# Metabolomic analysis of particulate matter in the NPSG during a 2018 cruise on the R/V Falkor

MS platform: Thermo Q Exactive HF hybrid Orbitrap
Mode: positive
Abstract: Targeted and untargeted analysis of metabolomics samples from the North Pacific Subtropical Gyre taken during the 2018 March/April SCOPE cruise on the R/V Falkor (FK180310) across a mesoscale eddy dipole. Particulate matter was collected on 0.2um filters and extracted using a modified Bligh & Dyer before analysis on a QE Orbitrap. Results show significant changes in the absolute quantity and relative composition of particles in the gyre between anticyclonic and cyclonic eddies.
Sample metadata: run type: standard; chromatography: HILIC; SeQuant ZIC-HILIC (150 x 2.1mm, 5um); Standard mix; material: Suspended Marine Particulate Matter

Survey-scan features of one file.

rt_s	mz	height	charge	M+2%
266	153.127	5.0e4	-	-
267	241.019	4.5e4	-	-
268	179.143	4.7e4	-	-
268	136.022	4.1e4	-	-
269	162.103	4.8e4	-	-
269	158.027	4.6e4	-	-
271	244.191	5.2e4	-	-
271	295.190	5.1e4	-	-
271	290.269	4.1e4	-	-
272	168.044	4.7e4	-	-
272	207.102	4.2e4	-	-
272	96.045	4.1e4	-	-
273	140.082	9.8e4	-	-
273	148.043	8.1e4	-	-
273	228.232	4.7e4	-	-
273	85.077	4.6e4	-	-
274	216.124	4.8e4	-	-
275	119.069	5.7e4	-	-
275	199.181	4.0e4	-	-
276	112.087	5.8e4	-	-
276	133.069	4.6e4	-	-
276	244.264	4.4e4	-	-
276	125.090	4.4e4	-	-
276	149.133	4.1e4	-	-
276	127.112	4.1e4	-	-
276	181.108	3.9e4	-	-
277	178.123	5.3e4	-	-
277	123.965	4.5e4	-	-
277	137.107	4.5e4	-	-
278	183.138	5.4e4	-	-
278	137.082	4.6e4	-	-
279	329.158	5.0e4	-	-
279	330.191	4.2e4	-	-
279	130.967	4.2e4	-	-
279	317.160	3.9e4	-	-
280	224.095	5.5e4	-	-
280	251.164	5.2e4	-	-
280	325.201	4.8e4	-	-
280	228.159	4.0e4	-	-
281	236.088	1.0e5	-	-
